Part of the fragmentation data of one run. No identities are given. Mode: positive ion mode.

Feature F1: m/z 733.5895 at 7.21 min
184.0735 ... 216
339.2906 ... 663
390.2776 ... 295
587.5392 ... 172
728.5565 ... 999
733.5917 ... 802

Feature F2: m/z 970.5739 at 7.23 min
653.5511 ... 175
657.5437 ... 92
755.4970 ... 134
776.5604 ... 90
794.5879 ... 61
798.5387 ... 999

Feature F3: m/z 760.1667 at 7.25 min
184.0737 ... 899
337.2741 ... 233
599.5052 ... 284
617.5148 ... 220
618.5524 ... 113
634.5358 ... 135
653.5500 ... 999

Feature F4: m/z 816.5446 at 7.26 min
184.0743 ... 999
675.5287 ... 44
758.5696 ... 258
762.6011 ... 883
816.5453 ... 771

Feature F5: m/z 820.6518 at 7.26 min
184.0742 ... 168
762.5998 ... 999
816.5421 ... 41

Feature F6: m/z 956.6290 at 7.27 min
184.0737 ... 167
762.6000 ... 999
839.6366 ... 605
956.6305 ... 374

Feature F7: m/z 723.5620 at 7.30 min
579.5341 ... 999
582.5422 ... 150
720.5502 ... 95
723.5632 ... 128

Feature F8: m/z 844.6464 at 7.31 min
184.0733 ... 991
786.5994 ... 708
788.6165 ... 999
844.6472 ... 210

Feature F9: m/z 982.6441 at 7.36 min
184.0730 ... 85
788.6156 ... 999
860.6059 ... 112
982.6453 ... 335

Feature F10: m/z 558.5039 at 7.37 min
252.2686 ... 101
264.2686 ... 999
282.2795 ... 130
523.4703 ... 93
530.5300 ... 61
548.5394 ... 571

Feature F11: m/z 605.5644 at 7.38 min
252.2698 ... 110
264.2693 ... 999
282.2791 ... 158
530.5310 ... 54
548.5369 ... 340

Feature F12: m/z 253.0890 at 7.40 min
59.0638 ... 711
116.9684 ... 639
134.9784 ... 48
195.0361 ... 999
253.0906 ... 45

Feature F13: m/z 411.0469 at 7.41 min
195.0351 ... 502
217.0178 ... 999
411.0474 ... 103

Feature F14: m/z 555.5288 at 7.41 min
195.0356 ... 315
217.0172 ... 999
313.2737 ... 180
411.0461 ... 179
537.5251 ... 254

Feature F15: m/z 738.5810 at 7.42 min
293.2286 ... 60
311.2372 ... 88
313.2735 ... 999
385.2744 ... 218
588.5325 ... 389
623.5051 ... 208
641.5148 ... 292
658.5360 ... 951
738.5842 ... 267

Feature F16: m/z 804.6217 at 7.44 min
184.0726 ... 55
605.5511 ... 89
621.4828 ... 48
655.5652 ... 687
745.4745 ... 62
746.5748 ... 86
796.5901 ... 703
804.6143 ... 999

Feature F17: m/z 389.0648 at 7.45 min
116.9680 ... 107
195.0362 ... 999
237.0829 ... 40
371.0556 ... 167
389.0648 ... 46

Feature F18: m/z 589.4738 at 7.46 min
264.2693 ... 49
265.2711 ... 44
285.2411 ... 122
311.2583 ... 238
313.2742 ... 376
339.2897 ... 101
549.4861 ... 999
549.5394 ... 289
567.4968 ... 42
584.5190 ... 199

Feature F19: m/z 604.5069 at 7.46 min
311.2568 ... 151
313.2740 ... 158
549.4892 ... 503
549.5428 ... 135
584.5231 ... 140
589.4816 ... 509
589.5341 ... 999

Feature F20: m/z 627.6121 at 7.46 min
59.0622 ... 61
285.2372 ... 41
311.2597 ... 108
313.2764 ... 117
339.2928 ... 41
549.4891 ... 558
549.5375 ... 235
584.5100 ... 135
584.5328 ... 109
589.4783 ... 663
589.5336 ... 999
604.3156 ... 45
604.5282 ... 166

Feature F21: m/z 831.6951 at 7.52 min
184.0732 ... 209
238.9999 ... 10
311.2363 ... 17
339.2896 ... 178
385.2737 ... 36
632.5686 ... 40
648.5033 ... 12
649.5224 ... 48
667.5281 ... 64
684.5545 ... 252
772.4930 ... 13
773.5884 ... 36
773.6433 ... 33
831.6898 ... 999

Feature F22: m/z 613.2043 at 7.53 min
217.0166 ... 312
282.0574 ... 62
313.2742 ... 86
314.2772 ... 126
315.2794 ... 90
337.2742 ... 73
338.2764 ... 97
339.2786 ... 60
355.0720 ... 82
356.0712 ... 168
357.0687 ... 219
358.0672 ... 208
522.5971 ... 999
577.5065 ... 148

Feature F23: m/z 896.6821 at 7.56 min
184.0732 ... 257
658.5819 ... 63
665.4601 ... 98
721.5069 ... 155
799.6669 ... 999
838.6319 ... 42

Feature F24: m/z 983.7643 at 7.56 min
184.0733 ... 67
665.4609 ... 62
721.5060 ... 101
788.6215 ... 30
789.6216 ... 179
799.6678 ... 594
838.6323 ... 52
896.6597 ... 104
896.7112 ... 27
983.7641 ... 999

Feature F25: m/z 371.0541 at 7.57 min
195.0353 ... 228
337.2746 ... 999
371.0529 ... 192

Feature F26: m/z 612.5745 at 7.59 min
313.2733 ... 245
314.2777 ... 372
315.2794 ... 228
327.0793 ... 125
337.2727 ... 151
338.2766 ... 282
339.2803 ... 228
383.1413 ... 220
439.2025 ... 444
495.2651 ... 960
551.3276 ... 574
575.5042 ... 118
577.5076 ... 999
607.3909 ... 929

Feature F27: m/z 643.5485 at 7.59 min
287.2373 ... 180
313.2518 ... 116
313.2728 ... 239
314.2769 ... 279
315.2802 ... 194
337.2754 ... 136
338.2774 ... 227
339.2861 ... 458
495.2651 ... 309
551.3290 ... 164
577.5096 ... 999
607.3913 ... 317
612.5468 ... 457
625.5177 ... 164

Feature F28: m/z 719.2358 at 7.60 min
294.3174 ... 89
307.2992 ... 53
313.2747 ... 999
392.2929 ... 412
563.5413 ... 152
704.5587 ... 621

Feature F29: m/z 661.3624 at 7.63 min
265.2550 ... 40
337.2747 ... 777
339.2893 ... 936
340.2917 ... 83
601.5193 ... 999
619.5297 ... 97
626.5265 ... 45
636.5565 ... 58
644.5326 ... 72

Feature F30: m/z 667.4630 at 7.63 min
327.0796 ... 93
383.1417 ... 204
439.2047 ... 496
495.2668 ... 999
551.3288 ... 423
607.3922 ... 184
663.4507 ... 51
667.4669 ... 52

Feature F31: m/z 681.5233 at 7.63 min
439.2031 ... 53
495.2656 ... 150
496.2691 ... 103
551.3284 ... 85
552.3306 ... 142
607.3905 ... 60
608.3952 ... 235
664.4567 ... 999

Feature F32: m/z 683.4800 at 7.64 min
439.2042 ... 51
440.2042 ... 59
495.2668 ... 149
496.2680 ... 342
551.3293 ... 108
552.3293 ... 325
607.3908 ... 66
608.3934 ... 410
664.4568 ... 999
666.4644 ... 148
681.4890 ... 90

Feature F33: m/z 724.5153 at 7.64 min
495.2642 ... 179
496.2698 ... 89
551.3285 ... 175
552.3286 ... 143
607.3871 ... 247
608.3937 ... 249
663.4515 ... 436
664.4564 ... 999
708.5062 ... 469
724.5157 ... 750

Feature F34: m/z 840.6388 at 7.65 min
184.0734 ... 254
759.5292 ... 120
782.5681 ... 134
802.6287 ... 999
840.6454 ... 826

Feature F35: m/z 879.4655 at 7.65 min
184.0737 ... 133
217.0178 ... 45
685.4362 ... 348
759.5291 ... 63
782.5721 ... 147
802.5671 ... 156
802.6215 ... 489
819.5401 ... 41
840.6463 ... 999
879.4636 ... 407

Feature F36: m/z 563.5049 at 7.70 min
195.0361 ... 999
217.0181 ... 838
239.2353 ... 43
264.2627 ... 47
265.2636 ... 41
265.2754 ... 116
307.2947 ... 49
545.5504 ... 49
563.5056 ... 821

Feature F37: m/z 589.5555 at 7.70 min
195.0361 ... 421
217.0177 ... 456
264.2670 ... 153
265.2718 ... 199
283.2728 ... 48
307.3025 ... 125
563.4968 ... 999
563.5506 ... 537
589.5496 ... 898

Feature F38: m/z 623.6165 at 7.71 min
59.0632 ... 89
252.2696 ... 111
264.2680 ... 480
307.2980 ... 93
528.4885 ... 101
563.5037 ... 322
563.5463 ... 206
589.5499 ... 445
590.5712 ... 95
602.5253 ... 567
602.5850 ... 239
620.5359 ... 999
620.5960 ... 753
623.6163 ... 343

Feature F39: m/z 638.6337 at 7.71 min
264.2689 ... 190
337.2730 ... 122
338.2780 ... 184
339.2844 ... 195
340.2930 ... 183
341.2961 ... 105
563.5013 ... 114
589.5518 ... 130
602.5215 ... 256
603.5246 ... 999
620.5330 ... 289
620.5974 ... 467
621.5349 ... 217
623.6177 ... 242

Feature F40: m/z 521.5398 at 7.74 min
238.2569 ... 55
266.2802 ... 16
266.2876 ... 12
306.3000 ... 17
503.5271 ... 239
503.5745 ... 33
504.4691 ... 11
504.5122 ... 205
521.5394 ... 999

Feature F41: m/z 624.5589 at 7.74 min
266.2820 ... 66
325.2722 ... 224
327.2871 ... 203
337.2722 ... 144
339.2908 ... 204
475.4868 ... 46
486.4980 ... 43
503.5282 ... 276
504.5098 ... 251
521.5400 ... 999
589.5178 ... 483
624.5532 ... 310

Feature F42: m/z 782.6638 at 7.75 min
184.0736 ... 999
264.2691 ... 63
521.5425 ... 46
589.5195 ... 50
602.5871 ... 125
641.5855 ... 728
723.4943 ... 42
756.5848 ... 244
780.0991 ... 67
782.6694 ... 129

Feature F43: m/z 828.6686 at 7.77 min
184.0738 ... 828
795.6769 ... 59
813.6828 ... 999

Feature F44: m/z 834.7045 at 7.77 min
184.0728 ... 292
768.5204 ... 54
776.6060 ... 46
813.6830 ... 337
828.6470 ... 999

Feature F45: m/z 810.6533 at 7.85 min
184.0733 ... 432
264.2690 ... 212
612.6074 ... 117
627.5858 ... 71
630.6182 ... 439
648.6282 ... 65
751.5800 ... 174
790.6340 ... 401
792.6718 ... 999

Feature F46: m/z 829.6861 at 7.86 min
184.0734 ... 151
264.2697 ... 74
612.6064 ... 48
627.5884 ... 45
630.6171 ... 121
751.5781 ... 69
792.6698 ... 245
810.5995 ... 999

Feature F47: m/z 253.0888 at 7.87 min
59.0639 ... 393
116.9687 ... 356
195.0364 ... 999
253.0896 ... 88

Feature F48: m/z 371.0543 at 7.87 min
116.9669 ... 61
195.0356 ... 501
268.9471 ... 44
310.9964 ... 51
313.2741 ... 999
329.0065 ... 92
371.0543 ... 435

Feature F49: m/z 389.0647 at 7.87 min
116.9687 ... 124
195.0360 ... 999
313.2747 ... 73
371.0537 ... 246
389.0637 ... 60

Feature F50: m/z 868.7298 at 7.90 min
184.0730 ... 170
784.5818 ... 124
806.5708 ... 139
806.6493 ... 82
810.5917 ... 436
832.5908 ... 163
832.6632 ... 557
842.5868 ... 41
842.6624 ... 999
868.7212 ... 723

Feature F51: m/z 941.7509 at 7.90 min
184.0725 ... 64
773.5247 ... 42
792.6765 ... 53
806.5672 ... 96
806.6292 ... 34
810.5983 ... 354
832.5858 ... 117
832.6634 ... 309
842.5887 ... 37
842.6607 ... 573
868.5355 ... 55
868.5999 ... 44
868.7146 ... 652
941.7381 ... 999

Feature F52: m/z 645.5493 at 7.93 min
239.2368 ... 58
257.2490 ... 61
265.2518 ... 61
313.2746 ... 969
339.2906 ... 921
577.5186 ... 999
645.5430 ... 341

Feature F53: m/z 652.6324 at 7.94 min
59.0631 ... 169
264.2685 ... 111
337.2726 ... 54
353.2686 ... 117
381.2998 ... 95
575.5012 ... 90
577.5180 ... 68
615.5317 ... 116
616.6017 ... 86
634.6119 ... 363
645.5422 ... 111
650.4002 ... 104
650.5213 ... 195
652.6320 ... 999

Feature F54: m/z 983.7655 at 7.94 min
59.0638 ... 19
264.2708 ... 42
353.2686 ... 55
381.3019 ... 46
575.5021 ... 38
615.5345 ... 22
616.6034 ... 36
634.6133 ... 129
650.5232 ... 21
652.5464 ... 224
652.6337 ... 353
789.6158 ... 49
789.6754 ... 28
983.7621 ... 999

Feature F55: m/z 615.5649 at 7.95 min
264.2684 ... 319
313.2742 ... 118
314.2758 ... 349
315.2802 ... 283
316.2834 ... 122
339.2879 ... 107
340.2918 ... 311
341.2953 ... 347
342.2989 ... 164
576.5687 ... 841
579.5261 ... 84
580.5284 ... 999
598.5345 ... 86
615.5629 ... 590

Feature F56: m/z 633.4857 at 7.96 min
617.5110 ... 999
627.5355 ... 185
633.4841 ... 469

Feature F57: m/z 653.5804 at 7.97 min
59.0635 ... 351
311.2369 ... 84
354.2711 ... 59
355.2818 ... 90
356.2877 ... 136
379.2872 ... 131
380.2875 ... 70
576.5048 ... 154
617.5106 ... 999
627.5399 ... 244
631.6236 ... 48
633.4859 ... 834
635.6130 ... 91
649.5150 ... 752

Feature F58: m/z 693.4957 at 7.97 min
311.2433 ... 46
321.2086 ... 240
339.2210 ... 77
341.3048 ... 265
377.2339 ... 81
617.5177 ... 65
633.4717 ... 626
649.5185 ... 50
651.5401 ... 48
653.5619 ... 162
669.5435 ... 55
686.2084 ... 98
686.5681 ... 379
691.5267 ... 999

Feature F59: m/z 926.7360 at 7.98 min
184.0727 ... 112
611.4688 ... 40
758.5684 ... 40
796.6657 ... 88
816.6500 ... 999
891.7070 ... 79
909.7211 ... 111
926.7348 ... 745

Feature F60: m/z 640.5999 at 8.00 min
339.2901 ... 337
340.2937 ... 639
341.2963 ... 407
576.5724 ... 75
604.5391 ... 54
605.5424 ... 999
623.5524 ... 126

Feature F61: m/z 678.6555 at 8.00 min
339.2896 ... 241
340.2934 ... 424
341.2964 ... 302
604.5397 ... 44
605.5415 ... 999
623.5491 ... 113
640.5781 ... 401
678.6512 ... 86

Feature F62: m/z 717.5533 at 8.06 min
341.0185 ... 80
355.0702 ... 142
359.0289 ... 181
429.0913 ... 309
684.2029 ... 999
717.5634 ... 74

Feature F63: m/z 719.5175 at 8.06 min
184.0739 ... 47
319.1939 ... 58
321.2110 ... 52
355.0713 ... 58
359.0279 ... 155
429.0897 ... 220
659.4883 ... 191
684.2003 ... 999
717.5319 ... 44
717.5604 ... 140
719.5144 ... 484

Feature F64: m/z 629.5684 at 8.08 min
195.0364 ... 326
262.2532 ... 358
263.2568 ... 201
264.2694 ... 428
265.2712 ... 355
282.2766 ... 85
313.2525 ... 82
329.0096 ... 186
371.0541 ... 999
387.2950 ... 97
565.0865 ... 71
565.5189 ... 847
611.5414 ... 95
611.5959 ... 242

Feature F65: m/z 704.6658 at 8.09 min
59.0641 ... 129
184.0735 ... 26
313.2757 ... 21
628.6024 ... 28
629.6111 ... 14
667.5263 ... 259
667.6429 ... 60
704.6664 ... 999

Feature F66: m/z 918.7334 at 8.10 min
573.4854 ... 37
575.5063 ... 25
587.4666 ... 27
613.4800 ... 31
618.6194 ... 31
704.6655 ... 101
743.5807 ... 32
780.6722 ... 69
856.5739 ... 104
856.7310 ... 572
867.7090 ... 28
883.6974 ... 58
901.7156 ... 58
918.7403 ... 999

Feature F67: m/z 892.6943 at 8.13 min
184.0731 ... 346
262.2534 ... 134
264.2691 ... 192
610.5853 ... 107
628.5323 ... 109
628.6051 ... 999
632.3908 ... 112
632.5322 ... 160
632.6295 ... 257
646.4771 ... 63
646.5455 ... 180
646.6078 ... 178
729.5819 ... 273
729.6285 ... 97

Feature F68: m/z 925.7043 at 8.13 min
184.0735 ... 106
628.4619 ... 56
628.6019 ... 215
632.6333 ... 47
646.6078 ... 51
729.5787 ... 59
892.6841 ... 999
908.7045 ... 58

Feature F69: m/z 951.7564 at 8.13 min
627.4719 ... 41
628.4694 ... 45
628.6057 ... 67
629.4795 ... 41
630.4850 ... 54
632.5281 ... 41
892.6826 ... 508
925.7139 ... 999

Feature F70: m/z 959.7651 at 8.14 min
59.0640 ... 20
892.6861 ... 67
925.7173 ... 146
951.6206 ... 15
951.7242 ... 328
959.7646 ... 999

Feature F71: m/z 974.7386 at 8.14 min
632.6348 ... 176
951.7278 ... 99
956.7359 ... 176
959.7623 ... 999
974.7465 ... 506

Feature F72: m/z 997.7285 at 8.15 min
632.6321 ... 180
650.6423 ... 32
956.7345 ... 193
959.7662 ... 313
974.7378 ... 625
997.7385 ... 999

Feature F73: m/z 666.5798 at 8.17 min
252.2692 ... 48
264.2688 ... 272
282.2811 ... 48
311.2940 ... 146
337.2739 ... 67
367.3213 ... 65
591.5316 ... 57
618.6176 ... 65
629.5507 ... 180
630.5554 ... 160
630.6159 ... 263
631.5577 ... 118
648.6279 ... 999
664.5869 ... 96

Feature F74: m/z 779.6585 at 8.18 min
184.0724 ... 162
313.2726 ... 109
341.3042 ... 129
387.2884 ... 47
388.2961 ... 68
392.2912 ... 79
420.3240 ... 77
591.5739 ... 63
604.5399 ... 68
630.6195 ... 76
648.6306 ... 382
666.6376 ... 376
732.3504 ... 73
732.5910 ... 999

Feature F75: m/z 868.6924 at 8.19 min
184.0729 ... 156
264.2688 ... 250
618.6167 ... 114
630.6184 ... 548
632.6324 ... 65
648.6272 ... 504
810.6805 ... 999
828.6921 ... 222

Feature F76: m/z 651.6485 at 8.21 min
252.2690 ... 83
264.2683 ... 384
282.2775 ... 47
591.5271 ... 117
618.6129 ... 58
630.6187 ... 262
648.6278 ... 999
651.6505 ... 216

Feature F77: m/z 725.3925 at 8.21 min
184.0717 ... 70
252.2693 ... 79
264.2683 ... 332
282.2847 ... 73
591.5301 ... 139
630.6146 ... 306
648.3923 ... 59
648.5614 ... 62
648.6273 ... 999
651.4042 ... 55
651.5337 ... 269
651.6472 ... 449
665.0042 ... 55
725.3939 ... 369

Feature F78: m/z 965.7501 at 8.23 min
573.4868 ... 36
587.4649 ... 26
849.6951 ... 23
850.6674 ... 37
867.7059 ... 60
886.7426 ... 89
902.6193 ... 37
902.7343 ... 522
965.7557 ... 999

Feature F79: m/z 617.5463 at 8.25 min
277.2154 ... 32
313.2744 ... 32
314.2781 ... 36
578.5195 ... 84
613.4805 ... 682
613.5467 ... 58
613.5826 ... 28
617.5483 ... 999

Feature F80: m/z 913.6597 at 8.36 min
556.3388 ... 20
632.6332 ... 26
794.5742 ... 17
794.6827 ... 59
812.6876 ... 15
854.5942 ... 14
870.5511 ... 17
870.6768 ... 269
870.7393 ... 313
895.7305 ... 18
913.6664 ... 999

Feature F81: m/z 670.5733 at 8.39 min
355.2839 ... 341
381.2982 ... 260
385.2707 ... 114
549.4870 ... 61
577.5167 ... 220
579.5355 ... 120
619.5253 ... 999
636.6243 ... 96
654.5643 ... 609
654.6403 ... 188

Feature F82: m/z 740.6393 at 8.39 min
467.3692 ... 81
577.5181 ... 47
579.5331 ... 46
580.5363 ... 158
599.5010 ... 68
619.5239 ... 140
635.4901 ... 72
654.5593 ... 180
670.6059 ... 999
695.4789 ... 49
695.5532 ... 578
740.6390 ... 167

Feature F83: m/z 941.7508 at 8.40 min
59.0633 ... 25
293.2117 ... 35
573.4854 ... 75
603.4631 ... 42
605.4730 ... 43
627.4611 ... 58
629.4813 ... 84
812.6087 ... 30
834.6086 ... 164
834.6744 ... 207
883.6998 ... 24
900.7160 ... 434
941.7524 ... 999

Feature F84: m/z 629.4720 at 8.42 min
264.2683 ... 269
265.2712 ... 200
282.2801 ... 42
293.2098 ... 114
341.3070 ... 45
587.5955 ... 63
605.6017 ... 999
623.5542 ... 58
623.6219 ... 96
629.4754 ... 719

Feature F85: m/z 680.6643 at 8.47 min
263.2381 ... 75
264.2689 ... 466
282.2787 ... 68
379.2842 ... 197
381.3000 ... 88
383.3152 ... 578
407.3162 ... 716
575.5028 ... 584
603.5345 ... 125
612.6075 ... 105
630.6181 ... 999
645.5427 ... 197
648.6311 ... 179
680.6620 ... 284

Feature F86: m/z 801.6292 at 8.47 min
184.0730 ... 292
263.2376 ... 43
379.2846 ... 123
381.3000 ... 67
383.3154 ... 396
407.3153 ... 501
575.5032 ... 558
603.5357 ... 119
630.6199 ... 221
680.5806 ... 999
680.6655 ... 153

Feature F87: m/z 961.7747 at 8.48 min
59.0635 ... 21
293.2112 ... 32
599.5005 ... 100
627.4591 ... 16
629.4770 ... 222
891.7079 ... 23
909.7184 ... 42
926.7354 ... 341
961.7804 ... 999

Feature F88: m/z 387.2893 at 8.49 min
59.0637 ... 80
59.0705 ... 120
67.0544 ... 42
93.0701 ... 50
145.0992 ... 187
175.1136 ... 69
193.0536 ... 958
195.0372 ... 823
387.2885 ... 999

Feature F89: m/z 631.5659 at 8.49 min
193.0551 ... 25
195.0371 ... 23
252.2677 ... 30
262.2544 ... 76
263.2563 ... 77
264.2448 ... 24
264.2678 ... 333
265.2708 ... 295
282.2807 ... 51
283.2823 ... 40
387.2906 ... 130
601.6082 ... 35
613.6127 ... 150
631.5702 ... 999

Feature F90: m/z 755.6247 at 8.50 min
339.2906 ... 47
341.3071 ... 47
367.3184 ... 56
631.5629 ... 492
631.6266 ... 60
632.5710 ... 86
666.6000 ... 155
671.5565 ... 999
671.6127 ... 408
755.6312 ... 87

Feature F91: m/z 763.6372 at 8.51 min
59.0639 ... 61
184.0728 ... 281
339.2913 ... 58
631.5654 ... 609
651.5317 ... 66
666.5956 ... 112
666.6357 ... 65
670.6151 ... 92
671.5562 ... 999
671.6130 ... 530
755.4471 ... 76
755.5448 ... 63
755.6100 ... 190
755.6496 ... 50

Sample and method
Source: Rattus norvegicus
Preparation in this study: Lipid extraction from supraspinatus muscle.
Setting: left shoulder
Material: supraspinatus muscle
Time: 0 days after surgery
Health: rotator cuff tear
Title: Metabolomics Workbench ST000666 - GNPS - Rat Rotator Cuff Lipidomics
